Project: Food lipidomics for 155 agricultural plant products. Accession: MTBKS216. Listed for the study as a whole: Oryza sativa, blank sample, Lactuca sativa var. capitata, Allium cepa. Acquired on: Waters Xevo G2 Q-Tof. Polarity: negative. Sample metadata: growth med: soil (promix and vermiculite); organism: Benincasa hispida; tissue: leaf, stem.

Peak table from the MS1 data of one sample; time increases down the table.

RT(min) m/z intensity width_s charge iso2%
2.86 935.547 4.0e2 2 1 -
2.86 839.553 3.3e2 2 - -
2.86 261.892 2.8e2 4 - -
2.86 920.567 2.1e2 3 - -
2.86 903.581 2.3e2 2 - -
2.86 223.843 1.9e2 5 - -
2.87 671.473 4.9e2 2 - -
2.87 121.041 3.6e2 3 - -
2.87 257.822 5.3e2 7 - -
2.87 695.466 3.5e2 7 - -
2.88 255.823 4.1e2 9 - -
2.88 961.584 2.4e2 2 - -
2.88 928.591 2.3e2 6 1 -
2.88 130.042 2.1e2 7 - -
2.89 945.585 7.4e2 4 1 -
2.89 160.842 3.0e2 4 - -
2.89 934.563 2.8e2 3 - -
2.89 827.515 2.8e2 4 - -
2.89 136.051 1.9e2 2 - -
2.89 997.576 7.6e2 4 1 -
2.89 121.039 2.9e2 4 - -
2.89 144.925 2.3e2 4 - -
2.90 864.566 2.7e2 2 - -
2.90 882.562 2.7e2 3 - -
2.90 831.502 2.6e2 3 - -
2.90 954.509 3.4e2 4 - -
2.90 775.488 2.4e2 4 - -
2.91 691.439 4.8e2 2 - -
2.91 256.234 3.0e2 3 - -
2.92 823.553 2.4e2 3 - -
2.92 159.976 3.3e2 4 - -
2.93 136.045 2.6e2 2 - -
2.93 696.469 2.3e2 2 - -
2.94 949.490 4.8e2 2 - -
2.94 299.206 2.8e2 4 - -
2.95 101.932 4.4e2 2 - -
2.95 831.483 2.6e2 2 - -
2.95 107.026 2.1e2 5 - -
2.95 807.506 3.8e2 2 - -
2.95 153.867 2.2e2 2 - -
2.95 887.481 1.9e2 2 - -
2.95 923.451 3.4e2 3 - -
2.96 671.469 4.7e2 5 - -
2.96 670.463 5.2e2 1 - -
2.96 826.500 5.0e2 4 - -
2.96 243.908 2.8e2 1 - -
2.96 855.521 2.4e2 2 - -
2.97 180.839 7.4e2 13 - -
2.97 790.533 3.6e2 3 - -
2.97 919.509 3.3e2 2 - -
2.97 322.716 2.7e2 8 - -
2.97 142.882 2.0e2 6 - -
2.97 882.558 3.0e2 3 - -
2.97 870.504 3.7e2 2 - -
2.97 162.839 3.0e2 1 - -
2.97 809.458 2.2e2 3 - -
2.98 219.848 5.8e2 2 - -
2.98 827.495 4.4e2 3 - -
2.98 807.518 3.9e2 1 - -
2.98 879.524 2.7e2 2 - -
2.98 513.311 2.6e2 5 - -
2.98 757.465 2.2e2 1 - -
2.98 788.507 5.9e2 1 - -
2.99 949.511 5.8e2 4 1 -
2.99 854.546 3.3e2 2 - -
2.99 904.495 3.3e2 1 - -
2.99 890.543 2.2e2 2 - -
2.99 949.496 5.9e2 2 - -
2.99 832.541 4.2e2 2 - -
2.99 887.487 3.9e2 2 - -
2.99 513.302 2.8e2 1 - -
3.00 918.574 2.0e2 2 - -
3.00 830.527 3.8e2 4 - -
3.00 691.443 2.2e2 4 - -
3.00 607.388 3.3e2 2 - -
3.00 144.925 2.9e2 2 - -
3.00 136.053 2.0e2 3 - -
3.00 807.535 1.9e2 2 - -
3.01 221.845 4.4e2 3 - -
3.01 932.581 3.9e2 1 - -
3.01 257.825 3.3e2 2 - -
3.01 946.599 3.1e2 2 - -
3.01 693.453 4.4e2 3 - -
3.01 142.877 3.3e2 1 - -
3.01 607.376 2.8e2 1 - -
3.01 381.177 2.6e2 2 - -
3.02 806.527 5.0e2 1 - -
3.02 671.471 4.9e2 3 - -
3.02 255.824 4.3e2 2 - -
3.03 826.499 2.9e2 3 - -
3.03 160.844 3.3e2 2 - -
3.03 261.897 2.6e2 1 - -
3.03 696.466 2.2e2 2 - -
3.03 144.882 5.1e2 2 - -
3.03 920.597 3.3e2 4 - -
3.03 672.469 3.2e2 1 - -
3.04 617.416 4.4e2 2 - -
3.04 101.936 3.6e2 2 - -
3.04 255.818 2.6e2 3 - -
3.04 894.574 4.1e2 1 - -
3.04 922.565 2.6e2 2 - -
3.04 758.473 2.0e2 4 - -
3.04 695.489 2.0e2 3 - -
3.05 199.807 6.1e2 10 - -
3.05 142.883 2.3e2 3 - -
3.05 963.601 2.2e2 5 - -
3.05 958.613 4.7e2 1 - -
3.06 836.530 2.9e2 1 - -
3.06 671.463 5.0e2 4 - -
3.06 136.056 2.0e2 3 - -
3.07 930.610 3.6e2 4 - -
3.07 820.537 3.0e2 5 - -
3.08 857.517 5.5e2 3 - -
3.08 943.518 5.3e2 3 - -
3.08 866.598 4.1e2 3 - -
3.08 693.456 3.7e2 6 - -
3.08 945.590 3.6e2 4 - -
3.08 691.434 3.6e2 4 - -
3.08 148.051 2.6e2 4 - -
3.09 957.545 3.2e2 3 - -
3.09 948.597 3.2e2 3 - -
3.10 823.470 7.4e2 3 - -
3.10 912.600 3.1e2 10 - -
3.10 930.596 2.6e2 5 - -
3.10 299.202 2.2e2 4 - -
3.11 884.558 3.5e2 5 - -
3.12 957.523 2.9e2 6 - -
3.12 885.576 2.6e2 9 - -
3.14 805.528 6.2e2 3 - -
3.14 852.518 4.8e2 5 - -
3.14 832.549 2.4e2 6 - -
3.15 671.474 5.0e2 5 - -
3.15 633.433 3.2e2 3 - -
3.16 949.493 2.7e2 5 - -
3.16 693.465 3.6e2 3 - -
3.16 853.510 3.3e2 3 - -
3.16 322.715 2.4e2 5 - -
3.17 744.489 4.4e2 6 - -
3.17 827.498 3.3e2 4 - -
3.17 695.460 2.8e2 3 - -
3.17 121.041 2.5e2 13 - -
3.18 130.045 3.4e2 5 - -
3.18 805.540 3.2e2 5 - -
3.18 134.895 2.9e2 3 - -
3.18 911.568 1.9e2 8 - -
3.19 221.844 5.0e2 2 - -
3.19 697.488 2.3e2 4 - -
3.20 299.200 3.2e2 8 - -
3.20 692.443 2.0e2 4 - -
3.20 106.041 2.2e2 4 - -
3.23 978.419 3.3e2 4 1 -
3.24 800.543 6.4e2 9 - -
3.26 136.051 3.6e2 6 - -
3.26 142.883 3.2e2 10 - -
3.27 671.459 5.1e2 6 - -
3.27 766.516 4.4e2 4 - -
3.27 199.807 3.6e2 5 - -
3.27 137.010 3.5e2 4 - -
3.27 820.561 2.0e2 3 - -
3.28 970.541 5.5e2 4 1 -
3.28 943.519 2.8e2 4 - -
3.30 144.920 3.0e2 4 - -
3.30 221.840 2.9e2 3 - -
3.30 691.444 2.2e2 2 - -
3.30 101.933 2.1e2 12 - -
3.31 219.845 6.4e2 8 - -
3.31 144.880 2.8e2 10 - -
3.31 860.576 7.1e2 5 - -
3.31 801.561 5.0e2 6 - -
3.31 455.346 3.7e2 2 - -
3.31 670.456 3.3e2 6 - -
3.32 841.550 4.4e2 3 - -
3.32 130.041 3.7e2 2 - -
3.32 693.443 2.9e2 4 - -
3.32 221.844 2.6e2 3 - -
3.32 665.413 6.8e2 1 - -
3.32 791.523 2.9e2 2 - -
3.32 795.489 2.0e2 2 - -
3.33 774.532 3.9e2 5 - -
3.33 746.504 3.6e2 4 - -
3.33 829.497 7.6e2 5 1 -
3.33 819.580 3.4e2 2 - -
3.33 912.591 2.9e2 8 1 -
3.35 1133.606 4.4e2 4 - -
3.36 739.461 4.6e2 4 - -
3.36 740.466 3.5e2 4 - -
3.36 886.596 3.5e2 6 1 -
3.37 635.452 6.1e2 7 - -
3.37 142.885 2.0e2 6 - -
3.39 984.559 5.5e2 6 - -
3.39 958.548 3.0e2 5 - -
3.39 787.517 2.7e2 8 - -
3.40 979.579 5.3e2 12 - -
3.40 771.519 4.7e2 5 - -
3.40 843.505 4.2e2 4 - -
3.40 925.485 2.1e2 4 - -
3.42 144.885 2.9e2 7 - -
3.42 924.494 2.4e2 7 - -
3.43 137.011 3.2e2 3 - -
3.44 669.444 4.2e2 9 - -
3.44 1069.528 2.3e2 4 - -
3.46 946.548 4.1e2 4 - -
3.46 971.537 2.8e2 3 - -
3.46 159.979 1.9e2 4 - -
3.46 669.455 5.7e2 8 - -
3.46 995.554 3.2e2 2 - -
3.47 844.495 4.6e2 3 - -
3.47 691.433 3.6e2 4 - -
3.47 123.058 1.9e2 9 - -
3.49 180.839 7.4e2 7 - -
3.49 974.573 5.4e2 16 - -
3.49 729.473 3.6e2 4 - -
3.50 1050.563 2.4e2 7 - -
3.53 1020.595 6.7e2 7 - -
3.63 762.512 5.3e2 11 - -
3.66 180.845 5.2e2 8 - -
3.66 176.847 4.5e2 13 - -
3.66 136.047 2.3e2 13 - -
3.66 142.878 2.1e2 10 - -
3.70 1449.944 2.5e2 13 - -
3.73 109.042 4.9e2 17 - -
3.73 100.932 4.8e2 19 - -
3.73 322.720 2.6e2 7 - -
3.75 180.839 4.7e2 19 - -
3.78 142.882 2.3e2 11 - -
3.85 765.514 6.7e2 15 - -
3.85 808.532 3.7e2 10 - -
3.92 845.426 6.7e2 10 - -
3.92 846.440 5.8e2 20 - -
3.98 813.508 7.1e2 18 - -
3.98 1504.057 5.0e2 13 - -
4.02 814.546 6.1e2 10 - -
4.02 1408.975 3.2e2 8 - -
4.02 741.467 2.5e2 10 - -
4.02 830.576 2.5e2 15 - -
4.02 1465.031 2.4e2 18 - -
4.02 860.555 2.3e2 15 - -
4.05 767.536 6.9e2 18 - -
4.05 1487.047 5.6e2 9 - -
4.05 772.532 4.3e2 12 - -
4.05 846.563 2.8e2 8 - -
4.05 320.715 2.6e2 19 - -
4.08 840.575 7.6e2 6 - -
4.08 688.489 7.6e2 8 - -
4.08 810.550 5.4e2 8 - -
4.08 144.884 4.1e2 11 - -
4.08 100.932 3.8e2 19 - -
4.08 974.590 3.5e2 5 - -
4.11 720.484 6.2e2 7 - -
4.11 299.206 2.2e2 11 - -
4.13 1584.114 5.1e2 11 1 -
4.13 872.572 5.0e2 9 - -
4.14 819.548 7.0e2 11 - -
4.14 794.540 3.2e2 8 - -
4.14 790.506 3.1e2 8 - -
4.14 1441.060 2.6e2 19 - -
4.14 142.880 2.2e2 10 - -
4.17 1558.116 5.5e2 4 - -
4.19 1505.085 6.2e2 6 1 -
4.22 728.522 6.8e2 9 - -
4.22 713.491 6.0e2 5 - -
4.22 695.462 2.7e2 11 - -
4.25 553.503 5.7e2 6 - -
4.25 616.503 2.8e2 6 - -
4.27 863.567 7.1e2 6 - -
4.27 1586.123 5.1e2 10 1 -
4.27 719.497 4.2e2 13 - -
4.30 820.551 5.6e2 7 - -
4.30 1503.071 4.1e2 9 - -
4.30 1531.107 4.0e2 9 - -
4.30 1438.026 2.5e2 5 - -
4.30 866.583 1.9e2 10 - -
4.35 967.515 6.2e2 13 - -
4.35 142.886 2.6e2 9 - -
4.37 1525.076 7.2e2 9 - -
4.37 109.041 6.5e2 19 - -
4.37 158.975 6.4e2 9 - -
4.37 1524.087 4.7e2 9 - -
4.37 134.038 3.4e2 8 - -
4.37 669.445 3.0e2 13 - -
4.37 880.533 2.3e2 8 - -
4.37 793.519 2.1e2 8 - -
4.39 812.543 6.2e2 6 - -
4.39 845.566 6.0e2 9 1 -
4.40 767.546 7.7e2 5 - -
4.40 768.550 7.6e2 11 - -
4.40 969.520 6.4e2 7 - -
4.42 719.485 2.7e2 13 - -
4.42 872.581 2.4e2 6 - -
4.45 983.512 6.9e2 7 1 49
4.45 1043.534 3.5e2 7 - -
4.47 134.894 3.6e2 6 - -
4.49 199.807 6.6e2 7 - -
4.49 1086.366 5.8e2 5 - -
4.49 1028.566 5.8e2 9 - -
4.49 1025.553 2.6e2 9 - -
4.49 946.504 2.0e2 7 - -
4.51 1014.541 7.5e2 10 1 -
4.51 995.539 4.8e2 10 - -
4.51 1070.558 2.1e2 6 - -
4.53 1045.520 6.5e2 6 - -
4.53 1022.517 5.3e2 8 - -
4.53 1020.526 4.6e2 7 - -
4.53 996.516 4.3e2 9 - -
4.55 1006.521 7.0e2 10 - -
4.55 1035.532 3.9e2 7 - -
4.56 180.840 7.1e2 12 - -
4.56 946.670 6.8e2 4 - -
4.56 922.637 6.6e2 8 - -
4.56 815.531 4.6e2 8 - -
4.56 671.461 3.8e2 6 - -
4.56 824.549 2.9e2 9 - -
4.59 689.510 4.9e2 6 - -
4.59 872.576 4.7e2 7 - -
4.61 821.568 7.3e2 15 1 36
4.61 299.207 3.0e2 10 - -
4.62 883.555 2.7e2 5 - -
4.63 1529.116 7.6e2 5 - -
4.63 720.489 3.5e2 5 - -
4.65 869.610 3.9e2 3 - -
4.65 794.537 3.4e2 7 - -
4.65 793.549 3.0e2 5 - -
4.65 819.585 2.9e2 2 - -
4.65 813.563 2.1e2 7 - -
4.65 148.049 2.0e2 11 - -
4.66 715.523 4.5e2 8 - -
4.67 882.551 5.1e2 6 - -
4.67 130.041 4.5e2 3 - -
4.67 669.453 3.4e2 6 - -
4.67 868.622 2.0e2 7 - -
4.68 848.583 6.0e2 8 1 -
4.68 144.883 3.8e2 5 - -
4.68 779.580 3.3e2 3 - -
4.68 915.548 2.6e2 7 - -
4.68 1590.189 2.2e2 10 - -
4.68 825.552 1.9e2 4 - -
4.69 814.560 7.3e2 10 - -
4.69 367.357 6.6e2 3 - -
4.69 821.556 6.1e2 5 - -
4.70 695.488 7.2e2 5 - -
4.70 944.567 5.7e2 3 - -
4.70 991.659 3.6e2 5 - -
4.70 791.536 2.3e2 3 - -
4.70 123.056 2.1e2 6 - -
4.70 758.490 1.9e2 4 - -
4.72 824.538 3.9e2 5 - -
4.72 320.719 3.0e2 4 - -
4.72 869.601 2.5e2 4 1 -
4.73 1043.555 2.0e2 6 - -
4.75 1013.550 6.5e2 8 - -
4.75 993.529 6.0e2 4 1 -
4.75 1005.535 5.6e2 4 - -
4.75 199.806 4.2e2 7 - -
4.75 1040.552 2.6e2 5 - -
4.76 1020.529 6.1e2 4 1 58
4.76 1013.525 6.1e2 4 - -
4.76 1006.533 5.7e2 5 - -
4.76 1015.528 4.9e2 6 1 -
4.76 977.534 2.8e2 8 - -
4.76 1032.560 1.9e2 7 - -
4.78 144.880 4.2e2 8 - -
4.78 1018.527 3.9e2 5 - -
4.79 844.588 7.4e2 5 - -
4.79 180.839 6.2e2 6 - -
4.79 814.547 5.9e2 5 - -
4.79 495.475 3.3e2 4 - -
4.79 759.611 2.0e2 3 - -
4.80 819.593 3.3e2 7 - -
4.80 1010.565 2.3e2 7 - -
4.80 148.056 2.0e2 8 - -
4.82 106.040 2.9e2 5 - -
4.82 960.546 2.6e2 5 - -
4.82 954.673 2.4e2 6 - -
4.83 691.444 2.2e2 3 - -
4.83 872.571 1.9e2 2 - -
4.84 913.606 6.4e2 4 - -
4.84 899.660 5.9e2 4 - -
4.84 800.551 3.5e2 5 - -
4.84 977.621 2.1e2 3 - -
4.85 742.561 2.0e2 4 - -
4.86 843.575 3.6e2 2 - -
4.86 904.642 2.6e2 4 - -
4.86 932.580 2.1e2 4 - -
4.86 669.448 7.3e2 8 - -
4.86 571.469 4.9e2 3 - -
4.86 844.600 4.6e2 4 - -
4.86 908.558 2.8e2 5 - -
4.86 714.495 2.7e2 3 - -
4.86 846.592 2.7e2 6 - -
4.86 916.558 2.1e2 6 - -
4.87 882.569 3.6e2 1 - -
4.87 1012.561 3.1e2 2 - -
4.87 825.552 2.2e2 3 - -
4.87 322.716 2.2e2 4 - -
4.87 792.521 5.1e2 2 - -
4.87 913.622 4.8e2 3 - -
4.87 815.572 4.3e2 11 - -
4.87 651.477 2.1e2 2 - -
4.87 842.585 7.2e2 5 - -
4.87 693.455 4.4e2 5 - -
